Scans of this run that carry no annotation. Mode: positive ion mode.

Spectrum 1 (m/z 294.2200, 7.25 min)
            MZ  Intensity (%)
=============================
      276.2947            100
      238.2628             31
      182.0982             27
      164.1341             22
      277.3044             20
      258.2385             19
      192.2278             14
      206.2082             13
      237.2846             11
      240.1801             11
      193.1274             10
      252.3131              7
      220.1755              7
      180.0936              7
      262.2877              6
      248.2843              6
      150.1620              5
      176.1067              5
      139.0808              4
      178.1865              4
      194.2076              3
      177.1516              3
      171.2216              3
      166.1454              3

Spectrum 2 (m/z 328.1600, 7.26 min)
            MZ  Intensity (%)
=============================
      310.2162            100
      245.1158             60
      311.2199             50
      256.2136             19
      293.2177             18
      270.1712             13
      244.2278             11
      179.1209             10
      282.1526              9
      254.1689              8
      283.2670              7
      292.2496              7
      154.1275              7
      268.3122              7
      272.2473              7
      200.1280              6
      287.3379              5
      156.1791              5
      251.1287              5
      243.1427              5
      230.1936              4
      286.1422              4
      284.2948              4
      267.3192              4
      240.1800              4
      172.1434              4
       97.0965              4
      231.1165              4

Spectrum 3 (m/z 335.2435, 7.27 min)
            MZ  Intensity (%)
=============================
      317.1815            100
      251.0996             37
      233.0696             35
      299.1525             18
      277.2093             17
      123.1272             16
      318.2781             14
      293.1814             11
      289.1355             10
      307.2893             10
      275.2505              7
      303.3311              7
      179.1742              7
      221.0943              7
      265.2923              6
      250.1025              6
      259.2137              5
      235.1188              5
      181.1687              4
      149.1179              4
      257.1232              4
      137.0905              4
      217.0800              4
      159.0834              4
      291.3008              4
      278.2165              4
      223.1326              3
      153.1586              3

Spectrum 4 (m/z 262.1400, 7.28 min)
            MZ  Intensity (%)
=============================
      216.0781            100
      244.2098             41
      245.1319             20
      243.1474             20
      149.1369             10
      219.1318             10
      217.1077              7
      127.0578              6
      234.1529              6
      204.1921              6
      205.0938              6
      123.0612              5
      218.1551              5
      233.0862              4
      150.1109              4
      201.1991              4
      139.0591              4
      202.1263              4
      203.1873              3
      164.1372              3
      187.1873              3
      206.0360              3

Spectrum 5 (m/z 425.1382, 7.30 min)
            MZ  Intensity (%)
=============================
      407.1943            100
      326.1869             85
      408.2540             52
      309.1510             50
      365.2811             41
      406.2475             40
      289.2735             36
      337.2821             26
      308.2619             25
      323.2941             25
      393.2601             23
      389.4421             22
      369.3186             19
      229.2364             15
      367.4024             15
      295.2663             14
      379.4074             13
      391.4601             13
      324.2119             12
      351.4101             11
      380.3804             10
      390.4033             10
      395.2503             10
      253.2377              9
      381.4489              9
      311.1363              8
      278.3282              8
      347.3399              8

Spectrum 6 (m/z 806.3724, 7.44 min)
            MZ  Intensity (%)
=============================
      788.5603            100
      774.4570             85
      770.5027             61
      789.5293             53
      771.5726             29
      621.6378             26
      746.2645             25
      797.3541             24
      721.3678             23
      572.5794             23
      776.5380             23
      725.4220             21
      732.7373             18
      779.7659             18
      453.0513             17
      616.3912             16
      757.6078             15
      551.3663             15
      586.5824             14
      710.5195             14
      588.4004             14
      574.3522             13
      576.3127             13
      645.3030             12
      373.3815             12
      497.4267             12
      649.5294             12
      768.5448             12

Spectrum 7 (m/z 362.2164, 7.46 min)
            MZ  Intensity (%)
=============================
      345.1965            100
      344.2796             48
      113.0354             18
       99.0071             16
       97.0543             12
      123.1117             12
      304.3753             11
      111.0494             11
      157.0872             10
      343.2438              9
      247.2235              8
      292.2383              7
      279.1253              7
      320.2889              7
      101.0126              6
      330.2687              6
      291.3206              4
      288.1700              4
      305.2126              4
      326.2423              4
      169.1573              4
      278.1453              4
      215.1629              4
      137.0923              4
      311.3249              4
      295.2217              4
      131.0876              4
      115.0449              3

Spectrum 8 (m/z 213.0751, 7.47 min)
            MZ  Intensity (%)
=============================
      185.0201            100
      166.9954             49
      195.1665             29
      153.1094             14
      138.1046              9
      177.1509              4
      138.9942              4
      185.7867              3

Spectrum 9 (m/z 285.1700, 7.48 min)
            MZ  Intensity (%)
=============================
      267.2128            100
      183.1435             29
      268.2240             27
      167.1516             22
      229.1511             20
      225.2339             15
      239.2216             14
      243.1132             13
      249.1577             11
      257.1409             10
      212.1492             10
      266.2484              9
      123.1315              8
      149.1424              8
      211.2094              8
      197.2358              7
      209.2119              7
      121.0671              6
      227.2340              6
       99.1034              6
      156.1942              6
      253.2583              6
      251.2115              5
      207.2128              5
      213.1300              5
      139.1005              5
      184.0276              5
      185.1810              4

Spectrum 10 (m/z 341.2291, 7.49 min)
            MZ  Intensity (%)
=============================
      309.1846            100
      323.2247             48
      305.2049             19
      277.2432             12
      281.1570             11
      239.1120             11
      253.2547              8
      295.2596              8
      240.1026              7
      324.2122              5
      235.1699              4
      123.0489              4
      257.1509              3
      169.1385              3
      283.2487              3
      265.2124              3

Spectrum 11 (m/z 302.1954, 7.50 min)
            MZ  Intensity (%)
=============================
      284.1893            100
      285.1260             99
      242.0976             21
      255.9340             17
      267.1797             13
      274.1223             12
      244.1346             12
      287.2671             10
      216.1642             10
      140.1740              9
      270.1825              9
      246.1270              9
      260.0485              9
      275.3106              8
      240.1737              7
      225.1083              6
      227.1557              6
      226.1405              6
      136.1543              6
      229.1613              5
      186.1903              5
      212.1650              5
      172.1042              5
      148.9979              5
      217.1784              5
      228.0451              4
      256.9102              4
      266.2982              4

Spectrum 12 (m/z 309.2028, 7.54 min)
            MZ  Intensity (%)
=============================
      291.1649            100
      277.1665             42
      263.2056             18
      251.1617             13
      239.0953             12
      209.1743              8
      123.0335              8
      181.0421              6
      235.2563              6
      109.0587              5
      249.2223              5
      195.0648              5
      253.2032              5
      237.0951              4
      267.2558              4
      207.2144              4
      223.1934              4
      265.2138              3
      113.1171              3
      197.1614              3
      179.2247              3
      169.1138              3
      208.1823              3
      292.0551              3
      163.1911              3
      255.2886              3
      187.0810              3
      252.2950              3

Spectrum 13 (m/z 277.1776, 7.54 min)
            MZ  Intensity (%)
=============================
      245.1502            100
      149.0593             63
      149.0229             26
      217.0853             25
      259.1320             16
      217.1217              7
      259.1675              7
      155.0698              7
      137.0956              7
      189.0904              7
      123.0801              7
      259.2047              6
      231.1380              6
      233.1502              6
      203.0696              6
      121.0283              4
      203.1060              4
      221.0805              4
      137.0593              4
      121.1010              4
      219.1374              4
      109.1010              4
      175.0753              3
      219.1742              3
      135.0797              3
      149.1326              3

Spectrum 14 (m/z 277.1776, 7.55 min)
            MZ  Intensity (%)
=============================
      259.1493            100
      245.1772             42
      149.0406             30
      203.0855             20
      217.1021             18
      231.0944             10
      155.0436              9
      235.1834              9
      219.1550              8
      221.1520              8
      205.0750              8
      241.2661              6
      249.2680              6
      260.1341              4
      189.1262              4
      123.0825              4
      201.1455              3
      181.0818              3

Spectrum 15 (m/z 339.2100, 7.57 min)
            MZ  Intensity (%)
=============================
      263.1360            100
      321.2128             32
      309.2404             12
      307.1591              8
      293.2636              7
      303.1928              6
      311.2242              5
      279.1415              4
      281.2314              4
      322.1587              3

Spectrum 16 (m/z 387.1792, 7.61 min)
            MZ  Intensity (%)
=============================
      105.0716            100
      281.0430             43
      263.0824             19
      126.9756             15
      265.0925             10
      118.9891              6
      233.1450              5
      245.0069              4
      369.1803              4
      144.9773              4
       97.0784              4

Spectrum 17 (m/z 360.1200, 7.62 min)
            MZ  Intensity (%)
=============================
      342.2885            100
      343.2566             48
      277.1630             26
      341.3344             18
      303.2696             16
      302.3317             15
      286.2819             13
      325.2897             12
      314.1855             11
      328.2989              8
      242.2347              8
      345.3546              8
      300.3460              7
      304.2559              6
      297.1845              6
      251.1782              5
      122.8993              5
      327.3770              5
      155.1886              5
      301.2337              5
      332.3585              4
      283.2812              4
      315.3506              4
      316.2814              4
       99.0653              4
      287.3498              4
      219.0269              4
      275.3129              4

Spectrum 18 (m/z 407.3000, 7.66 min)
            MZ  Intensity (%)
=============================
      390.3730            100
      362.3221             12
      388.3767              7
      304.1839              6
      391.0840              5
      337.3290              4
      305.1993              3
      376.4265              3

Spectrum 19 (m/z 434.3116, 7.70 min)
            MZ  Intensity (%)
=============================
      389.2143            100
      376.2559             70
      388.2204             38
      416.2822             18
      384.8580             10
      392.1873              9
      417.3094              9
      292.2651              6
      387.2238              5
      281.1231              4
      418.2848              4
      415.3426              4
      402.3450              4
      371.3246              3
      334.9159              3
      386.0507              3
      374.2923              3

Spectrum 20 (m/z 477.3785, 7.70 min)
            MZ  Intensity (%)
=============================
      102.1031            100
      376.3586             71
      377.3186             57
      364.3560             14
      378.3174             13
      348.3740              7
      277.2480              6
      459.4539              5
      390.3480              5
      365.3270              4

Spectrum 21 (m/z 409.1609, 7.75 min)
            MZ  Intensity (%)
=============================
      308.2459            100
      309.2983             83
      391.3872             37
      390.3173             25
      377.3245              8
      392.3290              7
      292.2693              5
      363.3054              4
      306.1922              4
      307.2119              4
      351.3292              3

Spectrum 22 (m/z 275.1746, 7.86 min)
            MZ  Intensity (%)
=============================
      219.0992            100
      257.2143             54
      217.1436             20
      247.1783             13
      218.1089             13
      233.1523             12
      215.2558              8
      229.1373              6
      153.1581              6
      149.0961              5
      177.1720              5
      243.1075              4
      231.2341              4
      258.1054              3

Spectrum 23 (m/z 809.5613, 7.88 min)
            MZ  Intensity (%)
=============================
      434.3636            100
      416.3155             71
      376.4023             53
      791.7416             45
      749.5452             32
      724.9056             27
      751.4885             19
      365.1918             17
      777.6003             16
      415.2163             15
      763.6394             15
      614.7786             14
      750.4375             12
      689.6846             12
      433.4367             12
      387.3009             11
      391.2945             11
      607.5167             11
      581.7638             11
      619.4196             10
      779.3324             10
      662.3634             10
      773.6316              9
      567.2478              9
      502.4383              9
      608.7905              8
      485.4392              8
      690.6512              8

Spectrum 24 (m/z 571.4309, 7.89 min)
            MZ  Intensity (%)
=============================
      196.2196            100
      124.0819             28
      371.1794             19
      194.9754              9

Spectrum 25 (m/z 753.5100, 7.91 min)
            MZ  Intensity (%)
=============================
      377.2614            100
      378.2644             65
      376.2580             52
      302.1734             10
      110.8503              6
      646.0542              5
      649.3821              5
      283.9312              5
      306.0090              5
      573.9527              5
      198.1260              5
      493.7149              5
      338.6723              5
      220.9396              5
      240.7935              4
      338.1605              4
      578.9956              4
      473.7037              4
      563.9442              4
      167.8543              4
      148.8472              4
      105.9513              4
      229.8259              4

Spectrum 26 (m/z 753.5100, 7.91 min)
            MZ  Intensity (%)
=============================
      377.4090            100
      378.3996             59
      376.4141             54

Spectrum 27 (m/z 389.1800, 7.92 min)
            MZ  Intensity (%)
=============================
      105.0696            100
      106.0731             60
      389.1827             21
      106.9077             14
      335.3437             13
      105.9074             12
      370.6526             12
      147.1146             12
      268.0016             12
      277.6924             11
      260.9613             11

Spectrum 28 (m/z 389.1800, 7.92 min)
            MZ  Intensity (%)
=============================
      105.0246            100
      106.0525             71
      283.1456             39
      282.0461             30
      371.3642             22
      265.0951             21
      127.0525             18
      264.1780             17
      107.0817             16
      266.2222             11
      119.1432             10
      267.1587              9
      263.1912              9
      138.0546              9
      281.2560              9
      234.1114              8
      129.1611              8
      140.1623              6
      147.0178              5
      235.1069              5
      271.0082              4
      332.2691              4
      343.2837              3
      313.2323              3
      219.2458              3
      203.0625              3

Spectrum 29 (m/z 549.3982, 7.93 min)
            MZ  Intensity (%)
=============================
      156.1378            100
      174.1482             31
       98.0961             13
      376.2585              7

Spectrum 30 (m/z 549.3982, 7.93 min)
            MZ  Intensity (%)
=============================
      531.4550            100
      376.3647             60
      174.1641             24
      156.1807             12
      377.1069              4

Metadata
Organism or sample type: Homo sapiens
Acquired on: LTQ Orbitrap Velos
Treatment: mock infection
Material: primary human airway epithelial cells
Method: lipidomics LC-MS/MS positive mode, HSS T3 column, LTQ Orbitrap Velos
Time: 48 h
Title: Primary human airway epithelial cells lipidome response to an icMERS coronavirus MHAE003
